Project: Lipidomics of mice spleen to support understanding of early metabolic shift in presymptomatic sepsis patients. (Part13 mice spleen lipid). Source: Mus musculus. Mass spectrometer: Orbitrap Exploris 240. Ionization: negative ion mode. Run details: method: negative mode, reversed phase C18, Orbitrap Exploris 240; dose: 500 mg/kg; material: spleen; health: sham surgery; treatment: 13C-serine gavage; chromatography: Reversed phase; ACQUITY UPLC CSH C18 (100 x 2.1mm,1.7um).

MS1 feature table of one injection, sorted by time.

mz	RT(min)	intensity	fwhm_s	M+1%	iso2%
871.007	4.92	3.6e5	6	73	51
966.990	4.92	2.7e5	5	62	-
717.105	4.92	2.7e5	5	-	-
787.147	4.92	2.7e5	5	55	-
879.038	4.92	2.5e5	6	-	-
905.978	4.93	1.2e6	6	74	62
857.131	4.93	1.1e6	6	78	56
877.113	4.93	9.6e5	5	75	64
934.066	4.93	7.9e5	5	62	33
903.980	4.93	7.6e5	6	81	-
806.134	4.93	7.2e5	5	53	64
938.088	4.93	6.0e5	5	71	69
581.049	4.93	3.8e5	4	48	31
869.009	4.93	3.8e5	5	-	-
974.020	4.93	3.1e5	5	80	85
653.087	4.93	3.0e5	4	62	-
912.015	4.93	2.9e5	5	63	-
800.142	4.93	2.4e5	6	-	-
790.194	4.93	1.6e5	5	-	-
845.533	4.94	1.2e6	5	57	18
930.060	4.94	3.6e5	5	59	49
799.140	4.94	2.5e5	10	-	-
920.166	4.94	2.2e5	5	43	-
881.038	4.94	1.9e5	4	-	-
810.034	4.94	1.9e5	9	60	-
849.110	4.94	1.9e5	5	67	-
937.014	4.96	1.8e5	6	93	-
818.065	4.97	3.0e5	5	-	-
820.064	4.98	1.9e5	10	60	-
801.140	4.98	1.8e5	7	-	-
920.033	5.00	2.6e5	7	-	-
566.442	5.02	2.5e5	5	39	-
848.057	5.04	2.3e5	6	61	86
858.086	5.04	1.7e5	10	80	60
829.134	5.04	1.7e5	9	79	59
929.969	5.10	1.9e5	5	69	60
927.970	5.10	1.6e5	5	81	-
893.154	5.11	1.9e5	7	85	77
803.105	5.12	5.1e5	5	81	61
849.111	5.12	3.2e5	5	-	-
917.098	5.12	2.9e5	5	61	67
850.111	5.12	2.8e5	5	84	43
1067.115	5.12	1.8e5	5	105	96
953.121	5.13	5.4e5	6	93	95
817.157	5.13	3.3e5	5	61	57
588.467	5.13	2.8e5	6	39	-
257.819	5.13	2.1e5	18	-	-
767.172	5.13	1.7e5	5	59	-
728.108	5.14	8.2e5	7	58	65
718.047	5.14	6.5e5	7	31	11
745.113	5.14	3.7e5	6	-	-
999.131	5.14	2.8e5	5	75	79
653.181	5.14	2.0e5	5	-	-
798.101	5.14	1.7e5	5	73	64
764.036	5.15	6.4e5	7	62	83
738.135	5.15	5.0e5	7	69	48
461.116	5.15	3.9e5	6	35	27
788.073	5.15	3.8e5	5	60	78
769.146	5.15	3.5e5	6	64	54
863.505	5.15	2.4e5	6	55	-
623.168	5.15	2.4e5	5	-	-
579.161	5.15	2.4e5	6	50	37
747.114	5.15	2.2e5	7	49	21
689.156	5.15	2.0e5	5	43	86
710.019	5.15	1.9e5	9	-	-
745.502	5.15	1.8e5	6	44	-
667.135	5.16	1.1e6	7	50	41
256.955	5.16	4.7e5	26	-	-
774.066	5.16	2.9e5	6	71	44
746.114	5.16	2.9e5	6	-	-
712.059	5.16	2.8e5	7	55	-
709.181	5.16	2.5e5	7	68	40
686.060	5.16	1.9e5	6	43	54
860.130	5.16	1.7e5	6	56	-
624.168	5.16	1.7e5	5	-	-
792.071	5.16	1.6e5	5	45	-
905.112	5.17	5.0e5	5	69	62
916.007	5.17	5.0e5	5	59	49
662.084	5.17	2.4e5	6	56	47
881.518	5.17	2.0e5	5	53	31
502.138	5.17	1.9e5	20	-	-
702.030	5.17	1.7e5	7	55	-
492.109	5.17	1.6e5	14	-	-
671.099	5.18	1.2e6	5	58	47
914.009	5.18	4.4e5	5	66	-
695.994	5.18	3.4e5	9	62	74
754.007	5.18	3.1e5	7	54	81
493.242	5.18	3.0e5	21	-	-
924.040	5.18	2.4e5	4	80	100
261.892	5.18	2.1e5	19	-	-
720.078	5.18	1.6e5	8	-	-
219.845	5.20	6.4e5	20	-	-
769.502	5.20	3.6e5	6	42	-
693.997	5.20	3.0e5	8	-	-
255.822	5.20	2.0e5	20	-	-
998.094	5.20	1.9e5	5	54	38
997.096	5.20	1.7e5	5	-	-
996.095	5.20	1.7e5	7	-	-
215.868	5.21	2.5e5	18	-	-
299.002	5.21	2.1e5	24	-	-
217.866	5.21	1.8e5	22	-	-
978.171	5.21	1.6e5	6	68	-
840.009	5.25	7.3e5	4	57	37
838.011	5.25	6.0e5	4	76	-
755.114	5.25	5.5e5	4	47	42
829.115	5.25	3.9e5	4	63	-
829.980	5.25	2.9e5	4	69	55
848.041	5.25	2.4e5	4	73	104
774.039	5.26	2.8e5	4	59	63
827.982	5.26	2.0e5	3	66	-
874.997	5.27	4.9e5	5	-	-
891.008	5.27	4.6e5	5	87	-
201.071	5.27	2.6e5	5	-	-
894.008	5.27	2.6e5	6	89	-
378.918	5.27	1.7e5	51	-	-
833.034	5.28	7.8e5	7	79	-
876.038	5.28	5.8e5	6	85	-
939.043	5.28	1.9e5	7	-	-
938.042	5.28	1.8e5	7	-	-
835.110	5.28	1.7e5	8	-	-
203.087	5.29	1.2e6	5	-	-
653.087	5.29	8.1e5	5	54	53
831.113	5.29	7.9e5	7	78	-
864.104	5.29	5.1e5	7	-	-
901.038	5.29	4.1e5	5	61	55
904.113	5.29	3.5e5	7	-	-
930.013	5.29	3.4e5	6	-	-
866.007	5.29	3.3e5	5	85	-
940.041	5.29	2.6e5	5	-	-
799.140	5.29	2.6e5	26	-	-
905.977	5.29	2.4e5	7	-	-
835.032	5.31	9.2e5	5	49	25
815.141	5.31	7.4e5	6	81	55
203.074	5.31	5.1e5	5	-	-
928.014	5.31	3.0e5	6	80	-
632.493	5.31	2.8e5	7	-	-
227.496	5.31	1.7e5	7	-	-
893.008	5.32	4.5e5	5	-	-
828.154	5.32	2.9e5	5	-	-
227.493	5.32	2.4e5	5	-	-
730.178	5.32	2.4e5	10	-	-
808.036	5.32	1.9e5	16	76	-
819.066	5.32	1.7e5	17	-	-
863.103	5.33	1.0e6	7	-	-
802.122	5.33	8.7e5	7	63	52
745.550	5.33	6.9e5	6	54	-
903.117	5.33	3.3e5	6	-	-
865.104	5.33	1.8e5	5	-	-
901.475	5.34	2.9e5	4	-	-
810.035	5.34	2.2e5	27	-	-
839.505	5.35	4.2e5	6	-	-
729.178	5.35	3.3e5	8	-	-
731.176	5.35	2.6e5	6	33	-
806.497	5.36	5.8e5	6	63	29
800.141	5.36	1.6e5	6	73	-
885.054	5.37	1.9e5	29	-	-
898.559	5.38	8.3e5	6	58	19
924.057	5.39	2.1e5	7	77	94
949.160	5.39	1.9e5	7	87	76
872.053	5.40	2.0e5	7	-	-
1007.148	5.41	1.0e6	7	89	96
842.127	5.41	6.6e5	6	66	44
1038.078	5.41	1.8e5	7	103	88
803.105	5.42	1.2e6	5	74	64
812.041	5.42	1.1e6	7	61	-
956.151	5.42	7.9e5	5	80	72
929.131	5.42	6.9e5	5	78	106
1028.049	5.42	6.4e5	7	91	94
1020.018	5.42	5.2e5	6	80	59
1438.302	5.42	3.0e5	5	134	-
876.151	5.42	2.7e5	8	89	47
741.213	5.42	2.4e5	5	58	-
846.154	5.42	2.0e5	7	61	87
939.160	5.42	1.9e5	5	91	63
952.139	5.42	1.8e5	5	79	-
882.080	5.42	1.7e5	4	79	-
830.104	5.42	1.7e5	7	-	-
785.180	5.43	4.1e5	6	69	58
1018.020	5.43	3.8e5	7	81	-
874.050	5.43	2.6e5	6	63	-
818.030	5.43	2.4e5	5	40	-
845.076	5.43	2.2e5	7	68	86
1420.380	5.43	1.8e5	5	120	85
827.227	5.43	1.7e5	6	61	49
873.053	5.43	1.6e5	6	-	-
297.047	5.45	1.8e5	6	-	-
837.045	5.45	1.6e5	6	43	45
820.070	5.47	2.8e5	12	-	-
882.052	5.47	1.9e5	4	80	-
848.545	5.47	1.7e5	13	-	-
884.052	5.50	2.3e5	11	-	-
255.822	5.50	1.9e5	44	-	-
257.819	5.51	2.0e5	37	-	-
818.067	5.51	1.7e5	8	-	-
871.548	5.51	1.6e5	6	41	-
832.513	5.52	3.0e5	7	54	-
925.505	5.52	2.1e5	5	45	-
892.082	5.53	5.0e5	8	-	-
955.120	5.53	2.4e5	7	-	-
929.016	5.53	2.0e5	6	-	-
